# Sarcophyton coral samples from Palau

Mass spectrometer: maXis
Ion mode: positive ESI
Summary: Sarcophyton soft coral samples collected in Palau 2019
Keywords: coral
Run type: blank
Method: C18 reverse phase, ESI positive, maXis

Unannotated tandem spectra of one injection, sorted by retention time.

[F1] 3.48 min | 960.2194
mz           height
157.068      34
325.205      43
337.159      26
339.184      1000
340.188      381
341.167      48
341.200      611
342.205      177
343.208      49
357.195      76
403.381      28
554.806      29
644.016      958
645.014      222
646.012      31

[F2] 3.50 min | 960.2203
mz           height
325.205      50
327.212      45
337.166      40
339.183      950
340.188      220
341.200      774
342.205      125
343.222      73
344.223      31
357.201      56
644.009      1000
645.012      170
646.001      34

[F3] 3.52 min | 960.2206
mz           height
337.165      63
339.183      750
339.279      25
340.188      181
341.200      618
342.204      56
343.213      98
344.221      27
357.196      158
358.202      42
642.166      25
644.012      1000
645.012      106
646.019      25
778.706      24

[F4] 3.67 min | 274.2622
mz           height
84.930       65
88.047       106
102.944      49
106.061      161
140.897      79
256.247      188
274.262      1000

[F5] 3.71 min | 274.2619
mz           height
84.929       41
88.050       35
98.962       34
102.065      29
106.060      50
140.901      27
148.991      30
158.906      64
159.059      28
165.026      33
186.905      27
214.901      51
256.251      134
257.253      33
274.262      1000

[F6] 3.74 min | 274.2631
mz           height
84.932       40
88.047       105
102.065      42
106.060      55
107.021      36
149.040      27
158.908      76
171.947      28
176.927      44
230.234      67
230.945      56
256.253      184
257.254      47
274.262      1000

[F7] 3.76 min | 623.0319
mz           height
287.936      38
289.933      56
290.917      37
331.945      97
351.952      67
353.947      38
393.965      172
413.971      113
415.967      120
455.983      167
457.980      54
475.990      184
477.985      318
478.984      42
540.004      826
541.008      92
558.016      270
623.032      1000

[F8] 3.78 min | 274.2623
mz           height
84.932       29
88.047       102
99.959       33
102.066      28
106.060      70
176.921      36
188.899      24
194.924      38
230.238      52
256.250      192
257.253      29
274.261      1000

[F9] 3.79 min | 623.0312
mz           height
289.932      65
290.917      44
311.937      41
331.945      114
351.952      96
353.947      43
393.964      195
413.971      144
415.967      127
455.983      188
457.978      59
475.991      194
477.985      325
478.985      46
540.004      834
541.007      100
558.016      298
623.031      1000

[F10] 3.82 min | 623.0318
mz           height
289.933      58
331.945      82
351.952      56
353.949      35
373.958      37
393.964      173
395.961      46
413.972      107
415.966      106
455.983      163
457.980      46
475.990      184
477.985      314
540.004      860
541.005      102
558.015      277
623.031      1000

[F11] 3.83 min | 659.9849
mz           height
295.932      71
327.220      132
339.180      334
341.200      1000
342.201      182
343.210      184
345.231      54
355.178      182
355.215      57
356.189      77
357.197      94
361.229      57
602.035      68

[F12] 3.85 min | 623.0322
mz           height
269.925      43
289.933      57
291.927      35
331.945      101
351.953      72
353.947      46
393.965      196
413.971      103
415.967      135
455.983      164
457.981      55
475.991      196
477.987      332
478.986      47
540.005      835
541.008      84
558.015      269
623.032      1000

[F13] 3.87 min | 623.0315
mz           height
269.924      40
289.932      59
290.916      38
331.945      103
351.952      82
353.947      41
373.956      38
393.965      186
413.971      124
415.967      125
455.983      160
457.978      54
475.990      197
477.986      330
540.004      891
541.007      104
558.016      299
623.032      1000

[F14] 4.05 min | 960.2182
mz           height
136.024      42
158.942      47
226.932      42
327.224      60
337.173      40
339.185      841
340.189      112
341.199      706
342.198      102
343.206      63
355.182      59
357.193      128
644.012      1000
645.011      184
784.682      37

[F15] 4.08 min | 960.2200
mz           height
288.927      35
333.009      32
337.170      63
339.184      1000
340.184      119
341.202      634
342.205      166
343.215      99
357.192      79
644.010      918
645.014      202

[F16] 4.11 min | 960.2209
mz           height
158.944      67
339.185      981
340.186      256
341.201      624
342.207      189
343.212      85
357.198      196
358.202      35
644.010      1000
645.015      118
646.008      46

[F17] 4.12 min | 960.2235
mz           height
80.921       27
327.216      26
339.184      728
340.187      184
341.200      516
342.206      156
343.213      35
357.195      44
358.201      42
359.914      29
609.947      26
644.013      1000
645.019      130
646.013      27

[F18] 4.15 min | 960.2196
mz           height
226.933      55
325.205      32
337.168      43
339.185      687
340.189      138
341.200      452
342.201      122
343.215      105
357.198      88
644.012      1000
645.013      185
766.711      34
767.873      29

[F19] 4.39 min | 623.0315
mz           height
287.935      37
289.933      58
290.916      37
331.944      84
351.951      66
353.947      42
393.964      193
395.959      40
413.971      111
415.967      107
455.982      174
457.978      58
475.989      179
477.985      334
540.004      809
541.006      108
558.015      258
623.031      1000

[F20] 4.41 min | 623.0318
mz           height
289.931      54
329.949      37
331.945      90
351.950      69
353.947      36
373.958      44
393.964      181
413.971      125
415.967      109
455.983      173
457.979      52
475.989      170
477.986      329
540.004      822
541.005      95
558.015      284
623.032      1000

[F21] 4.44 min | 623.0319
mz           height
289.933      57
331.946      96
351.951      73
353.948      37
393.964      184
395.959      39
413.971      107
415.968      113
455.983      170
457.981      50
475.990      176
477.986      312
540.004      870
541.007      109
558.016      277
559.019      37
623.032      1000

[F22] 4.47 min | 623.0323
mz           height
269.925      39
289.932      58
290.919      51
331.945      104
333.941      41
351.953      68
353.950      43
393.965      198
413.972      133
415.967      129
455.984      176
457.981      64
475.991      201
477.986      344
540.004      873
541.007      91
558.016      268
623.032      1000

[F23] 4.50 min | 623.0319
mz           height
269.926      36
289.932      49
331.945      100
351.951      62
393.964      163
413.971      112
415.966      96
455.984      162
457.979      40
475.990      155
477.986      286
478.984      37
540.004      793
541.006      102
558.016      254
623.032      1000

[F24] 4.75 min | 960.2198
mz           height
288.913      35
325.206      44
339.182      528
340.188      158
341.198      686
342.203      102
343.215      45
357.198      84
358.201      52
539.292      36
644.011      1000
645.013      117
695.919      38

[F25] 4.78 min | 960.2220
mz           height
337.172      56
339.184      509
340.192      150
341.200      763
342.207      136
343.213      76
357.193      120
622.030      48
644.009      1000
645.006      105
670.709      42
820.878      41

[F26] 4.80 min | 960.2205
mz           height
327.225      43
339.186      705
340.189      277
341.203      566
342.203      168
343.216      52
357.195      64
622.025      64
644.012      1000
645.009      193

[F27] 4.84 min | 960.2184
mz           height
158.943      72
337.168      61
339.186      548
340.187      82
341.198      585
342.202      40
357.199      48
369.200      38
581.917      40
622.017      59
644.013      1000
645.011      99
670.989      42

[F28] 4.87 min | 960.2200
mz           height
216.911      37
226.938      84
337.166      42
339.182      656
340.198      87
341.199      569
342.205      166
346.871      38
355.183      48
357.195      44
358.205      39
385.228      42
644.013      1000
645.007      123
646.009      40

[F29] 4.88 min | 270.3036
mz           height
84.931       24
102.101      30
131.064      25
141.002      20
145.087      20
171.096      22
186.204      323
187.206      35
188.899      23
226.241      23
229.069      25
241.059      24
270.303      1000

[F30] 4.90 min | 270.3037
mz           height
84.932       11
85.073       5
98.959       12
100.086      11
102.009      5
102.099      17
138.987      6
150.916      7
157.082      10
168.923      6
184.188      29
186.203      324
187.207      49
188.210      11
213.148      10
226.235      7
242.913      6
270.304      1000
